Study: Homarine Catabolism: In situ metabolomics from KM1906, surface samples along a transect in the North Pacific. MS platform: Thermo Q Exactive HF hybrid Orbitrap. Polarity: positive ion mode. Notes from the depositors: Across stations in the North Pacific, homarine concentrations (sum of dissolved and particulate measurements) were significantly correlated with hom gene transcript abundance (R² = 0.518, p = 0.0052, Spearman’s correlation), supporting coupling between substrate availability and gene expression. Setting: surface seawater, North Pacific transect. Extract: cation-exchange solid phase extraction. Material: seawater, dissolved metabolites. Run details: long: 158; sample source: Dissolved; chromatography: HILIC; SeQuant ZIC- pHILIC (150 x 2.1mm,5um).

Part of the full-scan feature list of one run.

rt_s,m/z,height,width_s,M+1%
1221,340.267,1.7e4,26,-
1221,178.122,1.6e4,23,-
1222,318.938,4.9e4,73,-
1222,124.041,2.0e4,18,-
1222,157.086,2.0e4,120,-
1222,312.040,1.8e4,18,-
1222,82.014,1.8e4,8,-
1223,139.988,3.8e4,167,-
1223,506.852,2.1e4,86,-
1223,302.881,1.9e4,24,-
1223,316.188,1.9e4,16,-
1223,323.910,1.5e4,15,-
1224,401.887,5.0e4,156,-
1224,344.892,2.8e4,12,-
1224,202.143,2.4e4,40,-
1224,322.867,1.8e4,85,-
1224,526.883,1.6e4,15,-
1225,217.180,1.7e4,50,-
1225,484.870,1.6e4,10,-
1227,390.964,1.7e4,38,-
1228,313.983,2.9e4,28,-
1228,479.862,2.8e4,30,-
1228,124.040,2.0e4,42,-
1228,158.117,1.6e4,11,-
1228,192.138,1.5e4,21,-
1229,370.982,1.8e4,113,-
1229,379.901,1.8e4,11,-
1230,136.950,6.9e4,25,-
1230,153.127,1.9e4,63,-
1230,60.058,1.6e4,25,-
1230,150.091,1.5e4,10,-
1231,304.936,2.2e4,33,-
1231,475.893,2.1e4,35,-
1231,320.884,2.0e4,14,-
1231,209.153,1.9e4,62,-
1232,122.060,2.5e4,54,-
1232,188.128,2.3e4,128,-
1232,227.349,2.1e4,23,-
1232,183.101,2.0e4,61,-
1233,214.983,2.4e4,112,-
1233,234.115,1.8e4,54,-
1233,198.905,1.8e4,8,-
1233,97.051,1.7e4,20,-
1233,274.944,1.6e4,12,-
1233,170.117,1.5e4,18,-
1234,227.346,1.8e4,6,-
1234,144.081,1.7e4,91,-
1234,166.144,1.5e4,28,-
1235,125.082,1.6e4,48,-
1236,97.065,3.3e4,107,-
1236,109.076,2.1e4,77,-
1237,240.142,1.8e4,52,-
1238,77.039,5.9e4,30,-
1238,412.888,2.1e4,29,-
1238,99.044,1.6e4,28,-
1240,492.323,1.8e4,15,-
1240,237.076,1.7e4,6,-
1240,303.903,1.5e4,18,-
1241,221.017,1.6e4,8,-
1241,126.091,1.6e4,11,-
1241,148.112,2.5e4,16,-
1241,169.086,2.4e4,23,-
1241,265.177,1.8e4,46,-
1241,404.858,1.7e4,49,-
1241,364.866,1.7e4,8,-
1242,146.925,1.8e4,52,-
1242,70.041,1.8e4,25,-
1243,333.055,2.5e4,28,-
1243,309.041,2.3e4,51,-
1243,421.872,2.0e4,17,-
1243,195.088,1.6e4,16,-
1245,232.114,2.2e4,28,-
1245,496.871,1.8e4,11,-
1246,166.050,2.2e4,11,-
1246,179.063,1.9e4,58,-
1246,480.857,1.9e4,6,-
1246,143.011,1.6e4,11,-
1247,198.943,2.1e4,54,-
1247,420.332,1.9e4,26,-
1247,356.279,1.8e4,39,-
1247,229.199,1.7e4,28,-
1247,320.884,1.6e4,23,-
1248,313.996,2.3e4,51,-
1248,233.122,1.9e4,18,-
1248,128.082,1.7e4,33,-
1248,211.061,1.7e4,19,-
1248,72.045,1.6e4,10,-
1249,210.930,2.0e4,117,-
1249,251.984,1.5e4,10,-
1250,124.041,2.5e4,40,-
1250,151.096,1.8e4,31,-
1250,381.880,1.7e4,19,-
1251,136.062,2.1e4,34,-
1252,135.066,1.8e4,30,-
1253,229.072,8.6e4,229,-
1253,380.858,1.6e4,20,-
1254,355.368,2.1e4,16,-
1254,100.025,1.8e4,126,-
1254,211.169,1.6e4,12,-
1255,103.087,2.6e4,47,-
1255,110.060,2.1e4,54,-
1255,213.160,1.7e4,33,-
1255,121.101,1.6e4,18,-
1256,107.070,3.9e4,290,-
1256,99.044,1.9e4,9,-
1256,173.081,1.9e4,27,-
1256,178.903,1.7e4,23,-
1256,166.144,1.7e4,6,-
1256,242.914,1.6e4,30,-
1257,280.910,1.9e4,42,-
1257,238.898,1.9e4,19,-
1257,404.858,1.5e4,41,-
1259,77.039,5.5e4,10,-
1259,239.127,2.9e4,72,-
1259,279.914,1.7e4,10,-
1260,181.122,4.5e4,128,-
1260,227.345,1.9e4,31,-
1261,236.897,1.9e4,52,-
1261,440.905,1.5e4,11,-
1262,61.048,2.2e4,24,-
1262,111.039,2.0e4,9,-
1262,380.858,1.8e4,12,-
1262,421.872,1.7e4,13,-
1263,182.027,1.8e4,24,-
1266,536.863,2.2e4,64,-
1266,136.112,1.7e4,6,-
1267,179.010,2.0e4,50,-
1267,202.143,1.8e4,68,-
1267,198.001,2.4e4,71,-
1267,183.138,1.5e4,32,-
1268,117.091,1.5e4,27,-
1269,167.154,1.6e4,17,-
1270,73.077,1.8e4,48,-
1270,84.045,1.5e4,37,-
1270,183.939,1.5e4,6,-
1271,117.102,1.8e4,89,-
1271,188.941,1.8e4,10,-
1272,336.859,3.2e4,16,-
1272,159.149,1.9e4,7,-
1272,182.165,1.7e4,13,-
1272,249.184,1.6e4,39,-
1273,181.939,3.9e4,20,-
1273,414.836,2.2e4,27,-
1274,358.841,2.1e4,7,-
1274,121.101,2.0e4,10,-
1274,185.940,1.5e4,14,-
1275,77.039,6.1e4,24,-
1275,259.916,3.0e4,20,-
1276,128.107,2.6e4,65,-
1277,209.153,1.8e4,19,-
1277,108.045,1.7e4,24,-
1278,222.965,2.3e4,20,-
1278,356.279,1.8e4,18,-
1278,238.898,1.5e4,5,-
1279,153.091,3.0e4,74,-
1279,125.082,2.2e4,16,-
1279,227.342,2.1e4,25,-
1279,150.091,1.5e4,30,-
1279,178.903,1.5e4,19,-
1279,97.051,1.5e4,24,-
1280,151.096,1.8e4,27,-
1280,91.029,1.6e4,20,-
1281,213.160,1.7e4,15,-
1281,303.902,1.6e4,10,-
1282,135.117,1.8e4,6,-
1282,421.873,1.6e4,8,-
1282,126.053,1.6e4,28,-
1284,362.928,1.5e4,16,-
1285,238.898,1.7e4,26,-
1286,186.149,3.4e4,13,-
1286,198.905,1.6e4,22,-
1286,117.066,1.5e4,6,-
1287,314.886,2.2e4,27,-
1287,156.077,1.7e4,8,-
1290,146.925,2.2e4,28,-
1291,128.082,1.8e4,38,-
1291,164.107,1.6e4,13,-
1292,352.875,1.6e4,8,-
1293,128.071,1.5e4,8,-
1294,290.884,1.8e4,13,-
1294,217.180,1.7e4,32,-
1294,356.279,1.5e4,6,-
1295,81.070,1.8e4,52,-
1295,212.212,1.8e4,39,-
1295,280.983,1.7e4,8,-
1295,338.870,1.7e4,40,-
1297,103.087,2.6e4,9,-
1297,423.868,1.8e4,14,-
1297,208.939,1.6e4,11,-
1298,117.066,1.8e4,6,-
1301,124.041,2.1e4,59,-
1301,484.869,1.6e4,9,-
1302,185.154,2.1e4,71,-
1302,111.039,2.0e4,12,-
1302,292.908,1.9e4,24,-
1302,261.121,1.8e4,17,-
1302,125.090,1.8e4,6,-
1303,380.858,2.3e4,31,-
1303,298.902,2.1e4,26,-
1304,304.248,4.3e4,122,-
